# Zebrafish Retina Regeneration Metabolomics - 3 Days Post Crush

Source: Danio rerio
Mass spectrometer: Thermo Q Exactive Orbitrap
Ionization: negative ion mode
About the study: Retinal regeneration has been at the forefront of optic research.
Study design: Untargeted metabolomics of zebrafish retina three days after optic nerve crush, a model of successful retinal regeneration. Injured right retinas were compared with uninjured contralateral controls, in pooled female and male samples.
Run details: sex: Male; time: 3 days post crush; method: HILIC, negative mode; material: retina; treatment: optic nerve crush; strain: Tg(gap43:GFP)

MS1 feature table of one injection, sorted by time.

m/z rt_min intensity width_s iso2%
135.035 2.80 2.4e5 21 -
293.080 2.80 1.6e5 14 -
110.024 2.82 3.0e5 25 -
251.068 2.82 2.9e5 12 -
143.107 2.84 1.8e6 12 -
351.107 2.84 1.2e6 13 -
157.012 2.84 2.7e5 20 -
314.090 2.84 1.8e5 15 -
236.060 2.85 1.5e5 40 -
84.008 2.87 2.1e6 9 -
111.019 2.87 1.7e6 19 -
192.990 2.87 1.3e6 5 -
210.044 2.87 6.5e5 23 -
271.070 2.87 6.3e5 19 -
185.009 2.87 5.9e5 45 -
220.048 2.87 4.5e5 15 -
324.987 2.87 4.0e5 29 -
99.008 2.87 3.5e5 15 -
107.024 2.87 2.3e5 93 -
244.060 2.87 2.1e5 21 -
309.026 2.87 2.0e5 21 -
312.990 2.87 1.9e5 13 -
401.084 2.87 1.6e5 20 -
258.045 2.87 1.5e5 14 -
325.066 2.87 1.5e5 37 -
134.022 2.87 1.5e5 20 -
487.133 2.87 1.3e5 13 -
433.075 2.87 1.2e5 19 -
169.025 2.87 1.1e5 39 -
280.036 2.87 1.1e5 20 -
294.049 2.87 1.0e5 23 -
173.004 2.89 8.4e5 22 -
99.925 2.89 6.0e5 7 -
182.988 2.89 5.8e5 42 -
186.103 2.89 5.4e5 47 -
194.987 2.89 4.9e5 24 -
136.040 2.89 3.7e5 7 -
200.056 2.89 3.6e5 20 -
380.099 2.89 1.8e5 13 -
359.004 2.89 1.6e5 25 -
195.052 2.89 1.6e5 22 -
479.200 2.89 1.2e5 17 -
367.046 2.89 1.1e5 22 -
362.997 2.89 1.1e5 22 -
289.068 2.91 3.0e5 23 -
92.024 2.91 2.6e5 24 -
333.095 2.91 2.3e5 21 -
121.040 2.91 2.1e5 42 -
361.126 2.91 1.7e5 17 -
232.046 2.91 1.7e5 21 -
302.052 2.91 1.1e5 13 -
135.027 2.92 2.0e6 8 -
135.014 2.92 4.0e5 12 -
235.957 2.94 7.3e5 8 -
253.002 2.94 6.1e5 7 -
342.988 2.94 4.9e5 7 -
322.989 2.94 4.2e5 32 -
232.962 2.94 3.5e5 9 -
456.173 2.94 3.3e5 12 -
348.142 2.94 2.2e5 12 -
312.028 2.94 2.2e5 9 -
281.044 2.94 2.1e5 8 -
403.009 2.94 1.4e5 24 -
231.019 2.94 1.2e5 14 -
174.934 2.96 9.8e5 19 -
362.078 2.96 7.1e5 18 -
99.925 2.96 5.2e5 15 -
361.999 2.96 2.7e5 19 -
135.051 2.96 2.6e5 4 -
211.099 2.96 2.0e5 12 -
152.035 2.96 1.7e5 19 -
130.040 2.96 1.2e5 97 -
196.030 2.98 1.0e5 7 -
143.107 2.99 1.9e6 16 -
101.023 2.99 5.2e5 9 -
236.093 2.99 1.3e5 14 -
145.086 3.01 3.0e5 44 -
334.882 3.01 2.9e5 15 -
96.976 3.01 2.7e5 18 -
352.927 3.01 1.3e5 13 -
121.029 3.03 1.7e6 28 -
171.139 3.03 6.3e5 63 -
87.044 3.03 1.5e5 81 -
165.076 3.05 4.2e5 10 -
193.108 3.05 3.3e5 152 -
99.008 3.05 2.9e5 29 -
225.098 3.05 2.8e5 13 -
121.040 3.05 2.2e5 12 -
158.942 3.05 1.3e5 14 -
129.055 3.06 5.2e5 61 -
132.899 3.06 4.7e5 12 -
253.093 3.06 3.5e5 13 -
245.078 3.06 3.0e5 14 -
184.934 3.06 1.3e5 13 -
148.022 3.06 1.1e5 14 -
229.048 3.06 1.0e5 12 -
288.930 3.08 1.2e6 9 -
216.854 3.08 1.1e6 9 -
135.894 3.08 1.1e6 6 36
183.934 3.08 1.0e6 15 -
212.951 3.08 9.0e5 10 -
152.939 3.08 8.3e5 16 -
160.935 3.08 4.5e5 10 -
180.842 3.08 3.4e5 9 -
163.061 3.08 3.4e5 21 -
178.844 3.08 3.2e5 9 -
284.993 3.08 3.0e5 8 -
217.854 3.08 2.5e5 9 -
150.889 3.08 1.7e5 9 -
294.832 3.08 1.7e5 7 -
232.940 3.08 1.5e5 8 -
289.930 3.08 1.3e5 9 -
192.911 3.08 1.2e5 9 -
193.071 3.08 1.2e5 14 -
258.865 3.08 1.2e5 8 -
196.902 3.08 1.1e5 13 -
259.046 3.08 1.1e5 20 -
305.100 3.08 1.1e5 15 -
316.780 3.08 1.0e5 6 -
155.873 3.08 1.0e5 7 -
132.867 3.10 5.2e5 9 -
234.899 3.10 5.0e5 12 -
202.108 3.10 3.6e5 10 -
161.913 3.10 3.2e5 10 -
195.906 3.10 2.6e5 10 -
176.983 3.10 1.3e5 12 -
214.859 3.10 1.1e5 12 -
139.944 3.10 1.0e5 21 -
215.129 3.12 1.7e6 12 -
251.079 3.12 4.1e5 13 -
97.040 3.12 3.6e5 55 -
223.082 3.12 1.8e5 19 -
281.055 3.12 1.7e5 16 -
179.958 3.12 1.6e5 16 -
218.049 3.12 1.3e5 15 -
175.024 3.13 6.7e5 16 -
164.035 3.13 2.7e5 16 -
91.029 3.13 2.7e5 101 -
239.060 3.13 1.1e5 22 -
112.048 3.15 3.7e5 3 -
307.966 3.15 2.1e5 6 -
329.913 3.15 1.2e5 18 -
211.977 3.17 6.9e5 17 -
172.097 3.17 1.8e5 15 -
212.075 3.17 1.0e5 125 -
312.990 3.19 2.6e5 16 -
346.197 3.19 2.2e5 12 -
190.118 3.19 2.1e5 12 -
115.075 3.20 6.9e5 172 -
71.013 3.20 4.3e5 7 -
322.079 3.20 1.0e5 19 -
229.029 3.20 9.9e4 9 -
101.023 3.22 7.0e5 15 -
200.034 3.22 3.0e5 13 -
246.061 3.22 1.3e5 14 -
165.054 3.22 1.2e5 7 -
202.031 3.22 9.9e4 13 -
277.120 3.24 1.1e5 10 -
159.066 3.24 1.1e5 35 -
173.957 3.24 1.0e5 10 -
234.062 3.26 1.1e6 10 -
148.028 3.26 7.1e5 10 -
294.085 3.26 6.5e5 8 -
170.996 3.26 5.4e5 19 -
190.051 3.26 3.8e5 12 -
150.025 3.26 2.6e5 12 -
374.328 3.26 2.4e5 16 -
232.979 3.26 1.7e5 10 -
110.035 3.26 1.4e5 14 -
254.961 3.26 1.3e5 10 -
524.279 3.26 1.2e5 13 -
172.072 3.26 1.2e5 8 -
143.107 3.27 1.9e6 47 -
131.034 3.27 1.6e6 17 -
172.957 3.27 8.0e5 12 -
71.013 3.27 6.2e5 15 -
162.041 3.27 2.9e5 13 -
210.070 3.27 2.5e5 20 -
104.024 3.27 2.5e5 95 -
237.062 3.27 1.6e5 23 -
164.102 3.27 1.5e5 12 -
122.035 3.27 1.4e5 91 -
167.877 3.27 1.3e5 18 -
136.891 3.29 1.5e6 7 -
131.070 3.29 6.5e5 4 -
112.054 3.29 2.0e5 10 -
169.877 3.29 1.1e5 9 -
215.092 3.29 1.1e5 29 -
331.079 3.29 1.0e5 15 -
132.867 3.31 3.1e5 5 -
132.056 3.31 3.0e5 17 -
195.051 3.31 2.8e5 18 -
120.037 3.31 2.2e5 109 -
142.019 3.31 1.6e5 46 -
85.011 3.31 1.1e5 46 -
165.055 3.33 1.2e5 24 -
236.043 3.34 1.1e6 15 -
113.023 3.34 6.7e5 23 -
157.027 3.34 1.6e5 9 -
309.047 3.34 1.5e5 6 -
